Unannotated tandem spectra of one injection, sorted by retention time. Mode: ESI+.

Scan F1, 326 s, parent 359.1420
163.075 | 100
105.033 | 29
149.058 | 22
164.077 | 14
205.196 | 5
332.236 | 5
106.037 | 5
149.134 | 5
298.154 | 4
330.683 | 4
122.106 | 4
174.139 | 4
245.074 | 4
150.063 | 4
155.106 | 4
223.094 | 4
349.683 | 4
357.199 | 4
171.117 | 4
173.131 | 4
186.130 | 4
227.046 | 4
244.123 | 4
302.672 | 4
109.103 | 3
155.041 | 3
182.158 | 3
203.179 | 3
311.269 | 3
333.153 | 3
342.324 | 3
224.173 | 3
137.100 | 3
215.023 | 3
299.089 | 3
313.201 | 3

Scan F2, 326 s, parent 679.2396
365.136 | 100
337.104 | 42
366.139 | 22
338.103 | 13
155.102 | 5
339.105 | 5
361.232 | 5
367.139 | 5
677.359 | 5
365.189 | 4
123.088 | 4
195.141 | 4
522.282 | 4
593.333 | 4
208.123 | 4
355.005 | 4
163.077 | 3
225.136 | 3
371.230 | 3
675.409 | 3
129.071 | 3
170.125 | 3
197.117 | 3
398.081 | 3
409.253 | 3
559.358 | 3
173.097 | 3
211.076 | 3
381.207 | 3
423.276 | 3
523.283 | 3
677.405 | 3
109.100 | 3
210.035 | 3
275.142 | 3
431.277 | 3

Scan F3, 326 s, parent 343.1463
163.075 | 100
105.035 | 48
340.251 | 11
164.080 | 9
341.253 | 9
135.119 | 8
95.090 | 7
143.105 | 7
173.092 | 7
286.112 | 7
253.120 | 7
165.083 | 7
249.159 | 7
341.214 | 7
107.043 | 6
141.961 | 6
149.067 | 6
139.003 | 6
209.122 | 6
287.230 | 6
143.991 | 6
195.135 | 6
237.037 | 6
249.216 | 6
285.114 | 6
298.282 | 6
319.694 | 6
335.181 | 6
105.122 | 5
127.106 | 5
155.110 | 5
162.873 | 5
213.123 | 5
214.126 | 5
217.194 | 5
244.107 | 5

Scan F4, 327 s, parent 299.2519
284.294 | 100
266.283 | 20
257.244 | 18
263.236 | 15
109.100 | 12
111.115 | 11
299.256 | 9
281.244 | 9
155.142 | 9
95.083 | 9
97.101 | 8
189.165 | 8
258.249 | 8
253.252 | 7
141.125 | 7
276.155 | 7
137.097 | 7
254.277 | 7
275.258 | 7
147.111 | 6
240.271 | 6
119.085 | 6
230.091 | 6
137.133 | 5
123.082 | 5
278.722 | 5
155.100 | 5
211.171 | 5
245.226 | 5
134.982 | 5
145.062 | 5
165.125 | 5
165.168 | 5
168.896 | 5
262.186 | 5
98.068 | 4

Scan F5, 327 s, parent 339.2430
337.105 | 100
337.232 | 4
163.074 | 2
269.202 | 2
297.084 | 2
133.104 | 2
247.123 | 2
277.204 | 2
279.170 | 2
172.042 | 2
283.137 | 2
300.180 | 2
171.969 | 2
173.993 | 2
323.204 | 2
333.691 | 2
197.124 | 2
95.049 | 2
105.031 | 2
114.983 | 2
189.998 | 2
214.059 | 2
257.245 | 2
265.243 | 2
275.109 | 2
137.093 | 1
163.107 | 1
170.097 | 1
177.024 | 1
205.088 | 1
259.168 | 1
277.177 | 1
285.259 | 1
127.998 | 1
195.138 | 1
230.094 | 1

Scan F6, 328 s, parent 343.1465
163.074 | 100
105.033 | 52
343.147 | 11
327.253 | 11
164.073 | 10
106.037 | 9
141.132 | 8
165.080 | 8
155.102 | 7
124.007 | 7
145.014 | 7
276.158 | 7
309.205 | 7
107.035 | 7
253.246 | 7
318.189 | 7
135.114 | 7
159.014 | 7
173.147 | 7
189.122 | 7
227.091 | 7
282.283 | 7
323.084 | 7
159.971 | 6
293.167 | 6
326.183 | 6
105.069 | 6
123.113 | 6
125.092 | 6
143.109 | 6
169.115 | 6
183.133 | 6
227.124 | 6
267.199 | 6
294.138 | 6
159.039 | 5

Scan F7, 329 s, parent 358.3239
163.074 | 100
322.310 | 35
105.033 | 26
164.077 | 14
277.294 | 5
305.279 | 5
292.297 | 4
162.125 | 4
316.139 | 4
293.299 | 4
323.313 | 4
94.065 | 3
151.112 | 3
193.058 | 3
290.287 | 3
306.760 | 3
172.180 | 3
183.136 | 3
190.155 | 3
259.181 | 3
145.096 | 3
318.141 | 3
358.327 | 3
119.081 | 2
315.669 | 2
161.130 | 2
294.254 | 2
296.194 | 2
322.370 | 2
97.989 | 2
125.099 | 2
167.099 | 2
284.953 | 2
291.196 | 2
303.198 | 2
317.212 | 2

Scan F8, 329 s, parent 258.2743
258.278 | 100
163.074 | 8
240.230 | 5
184.090 | 3
189.166 | 3
245.108 | 2
95.088 | 2
105.036 | 2
205.094 | 2
133.099 | 2
185.125 | 2
240.263 | 2
108.091 | 2
165.121 | 2
124.116 | 2
176.144 | 2
200.113 | 2
225.142 | 2
229.217 | 2
146.057 | 2
171.114 | 2
241.235 | 2

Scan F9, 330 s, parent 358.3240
163.075 | 100
322.308 | 52
105.032 | 23
164.077 | 11
323.313 | 8
292.296 | 6
305.286 | 5
106.073 | 4
304.296 | 4
97.097 | 3
340.321 | 3
291.291 | 3
321.240 | 3
312.663 | 3
326.139 | 3
219.138 | 2
106.035 | 2
302.143 | 2
330.245 | 2
321.374 | 2
356.285 | 2
93.056 | 2
129.059 | 2
209.120 | 2
213.039 | 2
239.229 | 2
261.044 | 2
263.126 | 2
281.111 | 2
337.175 | 2
353.209 | 2
149.132 | 2
217.153 | 2
243.155 | 2
277.217 | 2
315.241 | 2

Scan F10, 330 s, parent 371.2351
371.240 | 100
189.111 | 22
127.110 | 17
171.101 | 15
153.091 | 11
227.127 | 11
97.102 | 11
143.109 | 11
125.096 | 9
162.133 | 7
147.116 | 7
243.096 | 7
245.074 | 7
320.128 | 6
98.103 | 6
299.216 | 6
158.095 | 6
361.205 | 6
363.245 | 6
242.885 | 5
285.164 | 5
300.125 | 5
360.850 | 5
140.117 | 5
190.116 | 5
149.060 | 5
164.070 | 5
219.203 | 5
172.104 | 5
178.171 | 5
215.011 | 5
223.138 | 5
228.135 | 5
243.226 | 5
276.053 | 5
277.210 | 5

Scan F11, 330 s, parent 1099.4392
1099.455 | 100
739.330 | 22
357.222 | 17
1096.506 | 16
417.237 | 15
919.397 | 15
799.348 | 13
559.269 | 13
859.373 | 13
1097.526 | 12
193.102 | 12
123.078 | 11
841.289 | 11
679.302 | 10
735.284 | 10
477.263 | 10
251.137 | 9
271.147 | 9
619.287 | 9
318.207 | 9
800.360 | 9
139.076 | 8
980.422 | 8
1095.503 | 8
207.116 | 8
184.086 | 8
209.096 | 8
215.078 | 8
981.410 | 8
1039.438 | 8
195.115 | 8
227.142 | 8
261.160 | 8
365.077 | 8
921.420 | 8
117.069 | 7

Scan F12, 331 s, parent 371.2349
371.240 | 100
127.111 | 30
189.111 | 20
171.101 | 19
227.128 | 16
125.094 | 13
147.116 | 11
228.129 | 10
107.084 | 10
172.103 | 9
149.060 | 8
153.087 | 8
128.111 | 7
159.034 | 7
190.116 | 6
209.128 | 6
221.221 | 6
259.136 | 6
350.133 | 6
353.230 | 6
260.216 | 6
369.184 | 6
105.080 | 6
348.161 | 6
191.102 | 5
203.142 | 5
252.149 | 5
283.134 | 5
293.269 | 5
324.209 | 5
342.228 | 5
85.067 | 5
143.064 | 5
177.164 | 5
195.135 | 5
217.139 | 5

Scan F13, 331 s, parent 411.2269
223.169 | 100
305.248 | 71
173.050 | 66
93.067 | 63
97.105 | 63
109.068 | 63
293.180 | 63
294.946 | 63
295.230 | 63
205.122 | 61
214.030 | 61
409.302 | 61
131.084 | 58
150.066 | 58
184.105 | 58
209.154 | 58
339.190 | 58
377.269 | 58
393.236 | 58
162.029 | 55
256.099 | 55
273.058 | 55
391.244 | 55
400.158 | 55
165.063 | 53
216.147 | 53
261.115 | 53
277.225 | 53
281.153 | 53
301.138 | 53
376.223 | 53
390.203 | 53
107.082 | 50
219.135 | 50
375.210 | 50
277.185 | 37

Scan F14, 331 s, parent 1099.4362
739.321 | 100
1095.501 | 69
919.389 | 59
979.406 | 59
1096.496 | 56
859.363 | 54
799.349 | 52
117.072 | 51
145.098 | 46
133.061 | 45
920.398 | 45
980.415 | 45
417.243 | 44
463.202 | 41
358.223 | 39
860.363 | 39
800.372 | 37
319.165 | 36
679.310 | 34
1097.502 | 34
213.127 | 32
537.286 | 32
212.120 | 31
559.248 | 31
106.070 | 30
244.114 | 30
255.145 | 30
279.163 | 30
95.050 | 29
181.100 | 29
182.105 | 29
371.119 | 29
1094.511 | 29
114.075 | 28
351.193 | 28
543.241 | 28

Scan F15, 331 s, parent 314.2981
149.059 | 100
105.033 | 33
296.294 | 27
295.224 | 9
150.063 | 6
109.102 | 6
314.301 | 6
277.216 | 5
297.297 | 5
106.036 | 4
225.133 | 4
279.047 | 4
139.116 | 4
147.111 | 4
197.118 | 4
169.120 | 4
107.086 | 3
141.067 | 3
183.112 | 3
294.213 | 3
296.218 | 3
137.095 | 3
278.221 | 3
281.190 | 3
105.065 | 3
163.075 | 3
205.119 | 3
137.127 | 3
222.023 | 3
248.169 | 3
266.277 | 3
279.280 | 3
296.167 | 3
99.078 | 3
189.046 | 3
235.176 | 3

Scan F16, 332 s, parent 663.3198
349.197 | 100
337.102 | 50
338.109 | 49
227.126 | 44
350.200 | 36
455.256 | 27
166.091 | 27
130.080 | 26
625.348 | 23
661.406 | 23
365.141 | 23
177.127 | 21
202.112 | 21
245.956 | 21
335.191 | 21
115.049 | 20
189.125 | 20
219.097 | 20
382.174 | 20
399.239 | 20
128.058 | 19
228.133 | 19
277.230 | 19
287.162 | 19
352.246 | 19
437.260 | 19
449.762 | 19
628.326 | 19
159.130 | 19
171.104 | 19
352.197 | 19
426.345 | 19
621.388 | 19
660.378 | 19
661.349 | 19
108.047 | 18

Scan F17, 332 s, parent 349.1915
349.196 | 100
165.057 | 12
149.057 | 8
125.092 | 7
255.132 | 7
329.254 | 7
209.119 | 7
221.079 | 7
237.229 | 6
293.191 | 6
139.071 | 6
184.209 | 6
207.100 | 6
233.074 | 6
191.041 | 5
252.118 | 5
205.199 | 5
227.199 | 5
249.144 | 5
346.238 | 5
121.028 | 5
133.099 | 5
159.117 | 5
219.098 | 5
266.118 | 5
331.254 | 5
347.332 | 3

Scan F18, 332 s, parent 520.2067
184.073 | 100
149.059 | 95
293.102 | 38
125.000 | 25
193.085 | 22
98.983 | 19
518.317 | 18
163.074 | 17
337.127 | 17
105.033 | 12
99.041 | 12
150.066 | 12
185.080 | 11
294.101 | 10
517.306 | 10
107.086 | 9
106.044 | 9
166.063 | 9
506.335 | 9
295.231 | 9
515.209 | 9
245.127 | 8
91.051 | 8
146.091 | 8
505.356 | 8
117.068 | 8
189.161 | 8
265.191 | 8
328.186 | 8
485.312 | 8
105.069 | 7
133.079 | 7
147.082 | 7
227.125 | 7
461.163 | 7
483.334 | 7

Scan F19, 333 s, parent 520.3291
184.072 | 100
520.337 | 68
124.999 | 15
505.351 | 12
293.099 | 12
163.075 | 11
149.060 | 9
185.074 | 8
294.110 | 8
293.213 | 5
409.261 | 5
481.295 | 5
518.324 | 5
503.339 | 5
246.230 | 4
502.331 | 4
505.317 | 4
161.097 | 4
163.125 | 4
233.110 | 4
104.110 | 4
167.105 | 4
239.123 | 4
295.228 | 4
343.229 | 4
452.342 | 4
106.035 | 4
119.087 | 4
164.078 | 4
186.070 | 4
219.150 | 4
263.120 | 4
142.943 | 3
233.072 | 3
235.210 | 3
257.181 | 3

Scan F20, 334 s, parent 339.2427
337.104 | 100
163.072 | 7
337.233 | 6
299.158 | 4
199.065 | 4
105.065 | 3
247.205 | 3
256.063 | 3
141.965 | 3
299.715 | 3
143.093 | 3
97.099 | 3
202.077 | 3
217.124 | 3
305.223 | 3
268.214 | 3
323.266 | 3
239.233 | 3
244.120 | 3
133.033 | 3
135.114 | 3
301.093 | 3
159.114 | 2
202.169 | 2
265.094 | 2
303.196 | 2
95.086 | 2
202.101 | 2
249.137 | 2
249.222 | 2
263.059 | 2
120.065 | 2
153.086 | 2
159.973 | 2
231.202 | 2
272.293 | 2

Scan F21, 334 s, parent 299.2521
257.246 | 100
221.188 | 33
109.099 | 26
203.175 | 21
275.258 | 21
258.249 | 20
155.142 | 18
239.206 | 16
141.126 | 15
235.236 | 15
281.249 | 15
111.117 | 15
263.234 | 15
267.149 | 14
245.225 | 13
177.114 | 13
123.116 | 12
163.124 | 11
107.047 | 11
183.107 | 11
239.243 | 11
156.149 | 11
213.181 | 11
285.282 | 11
95.086 | 10
121.101 | 10
212.025 | 10
125.092 | 10
184.182 | 10
233.186 | 10
112.117 | 9
149.134 | 9
191.179 | 9
261.105 | 9
97.100 | 9
132.925 | 9

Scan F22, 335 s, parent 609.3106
609.319 | 100
251.071 | 17
211.070 | 16
223.079 | 16
573.266 | 16
337.101 | 15
571.379 | 14
402.257 | 13
195.099 | 12
125.096 | 11
223.130 | 11
309.156 | 11
515.212 | 11
607.809 | 11
173.096 | 11
207.080 | 11
439.278 | 11
456.189 | 11
158.065 | 10
211.157 | 10
325.203 | 10
365.089 | 10
593.277 | 10
107.047 | 10
121.063 | 10
211.091 | 10
212.094 | 10
221.088 | 10
283.160 | 10
365.161 | 10
381.210 | 10
421.213 | 10
591.456 | 10
141.060 | 9
154.981 | 9
162.060 | 9

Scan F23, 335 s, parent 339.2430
337.102 | 100
299.168 | 11
163.073 | 10
317.183 | 9
267.167 | 6
337.232 | 5
290.135 | 4
155.085 | 4
185.049 | 4
105.031 | 4
109.102 | 4
121.104 | 4
142.003 | 4
203.029 | 4
211.099 | 4
112.085 | 4
113.100 | 4
151.106 | 4
159.981 | 4
191.093 | 4
279.233 | 4
301.249 | 4
135.079 | 3
143.090 | 3
155.105 | 3
204.002 | 3
249.181 | 3
249.219 | 3
323.269 | 3
121.069 | 3
131.088 | 3
159.014 | 3
221.121 | 3
279.194 | 3
294.199 | 3
313.053 | 3

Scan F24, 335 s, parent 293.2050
223.133 | 100
151.111 | 97
275.202 | 78
163.113 | 46
277.215 | 40
149.093 | 39
291.192 | 37
257.188 | 36
205.121 | 29
147.080 | 23
127.113 | 22
121.065 | 21
187.147 | 21
157.095 | 19
276.201 | 19
126.102 | 18
159.116 | 18
251.122 | 17
121.028 | 15
151.137 | 15
275.166 | 15
78.890 | 15
193.086 | 15
227.178 | 15
155.133 | 14
229.199 | 14
266.284 | 14
111.078 | 13
165.128 | 13
189.112 | 13
195.130 | 13
277.181 | 13
133.101 | 13
139.108 | 13
221.150 | 13
221.230 | 13

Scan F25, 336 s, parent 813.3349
145.102 | 100
169.100 | 100
251.178 | 100
573.271 | 83
117.072 | 80
155.110 | 78
734.368 | 73
163.109 | 68
195.113 | 68
238.140 | 68
733.345 | 68
322.120 | 66
591.272 | 66
645.399 | 66
177.119 | 63
239.061 | 63
282.117 | 63
349.126 | 63
107.089 | 61
371.209 | 61
755.815 | 61
123.046 | 59
155.060 | 59
167.082 | 59
182.110 | 59
221.002 | 59
228.126 | 59
241.144 | 59
610.812 | 59
647.866 | 59
686.892 | 59
761.796 | 59
415.237 | 56
461.137 | 56
131.077 | 54
155.083 | 54

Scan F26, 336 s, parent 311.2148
293.210 | 100
294.212 | 27
296.293 | 21
275.199 | 13
277.210 | 12
295.223 | 12
247.205 | 10
249.228 | 9
107.087 | 7
145.105 | 7
177.093 | 6
232.874 | 6
301.090 | 6
133.099 | 5
178.126 | 5
173.128 | 5
229.190 | 5
309.130 | 5
125.094 | 5
135.116 | 5
179.152 | 5
207.215 | 5
91.052 | 5
177.125 | 5
179.109 | 5
250.058 | 5
279.193 | 5
280.041 | 5
93.071 | 5
105.069 | 5
121.061 | 5
194.126 | 5
212.204 | 5
218.991 | 5
222.149 | 5
255.088 | 5

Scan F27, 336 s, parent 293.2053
151.111 | 100
275.198 | 27
152.112 | 23
247.204 | 17
291.192 | 16
177.125 | 16
95.083 | 9
178.129 | 9
277.212 | 8
277.173 | 7
159.113 | 7
133.102 | 7
191.105 | 7
135.121 | 6
179.105 | 6
109.098 | 6
257.183 | 6
291.150 | 6
249.181 | 5
201.125 | 5
260.161 | 5
119.081 | 4
125.057 | 4
175.151 | 4
121.096 | 4
276.205 | 4
128.112 | 4
131.084 | 4
150.102 | 4
167.084 | 4
219.131 | 4
129.071 | 4
163.041 | 4
196.131 | 4
236.049 | 4
239.178 | 4

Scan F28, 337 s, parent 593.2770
575.276 | 100
337.105 | 34
576.280 | 34
223.074 | 28
577.284 | 24
187.110 | 21
410.326 | 21
428.341 | 20
281.145 | 19
239.074 | 18
365.136 | 18
429.334 | 18
275.123 | 18
557.267 | 17
295.129 | 17
305.151 | 16
224.081 | 15
412.340 | 15
559.277 | 15
211.078 | 14
210.103 | 13
311.137 | 13
590.376 | 13
133.065 | 13
237.089 | 13
177.090 | 13
313.139 | 13
105.067 | 12
181.062 | 12
591.316 | 12
401.176 | 11
135.077 | 11
366.136 | 10
330.121 | 10
231.081 | 10
363.150 | 9

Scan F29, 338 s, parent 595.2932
559.282 | 100
560.287 | 53
577.293 | 40
279.138 | 21
365.133 | 21
385.176 | 18
409.218 | 18
187.112 | 15
123.043 | 15
107.050 | 14
576.277 | 14
395.196 | 14
561.295 | 13
295.132 | 12
211.075 | 12
221.095 | 12
233.097 | 12
575.277 | 12
297.150 | 11
209.097 | 11
235.069 | 11
207.079 | 10
131.086 | 10
133.066 | 10
263.142 | 10
593.332 | 10
149.061 | 9
367.164 | 9
235.108 | 9
231.082 | 9
237.087 | 9
195.078 | 8
275.122 | 8
280.137 | 8
366.137 | 8
249.092 | 8

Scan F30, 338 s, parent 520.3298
184.072 | 100
124.999 | 75
104.106 | 59
502.329 | 26
163.073 | 24
105.034 | 16
185.079 | 14
503.332 | 14
517.299 | 11
117.090 | 9
98.984 | 9
265.106 | 7
166.064 | 7
181.123 | 7
221.114 | 6
337.269 | 6
323.151 | 5
338.205 | 5
150.029 | 4
203.142 | 4
335.177 | 4
252.140 | 4
294.063 | 4
498.496 | 4
261.114 | 4
282.151 | 4
111.117 | 4
273.160 | 4
370.143 | 4
472.691 | 4
504.347 | 4
105.110 | 4
149.024 | 4
167.107 | 4
199.122 | 4
286.139 | 4

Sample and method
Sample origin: Homo sapiens
Instrument: maXis
Material: skin swab
Project: Topobiographical molecular analysis of human skin
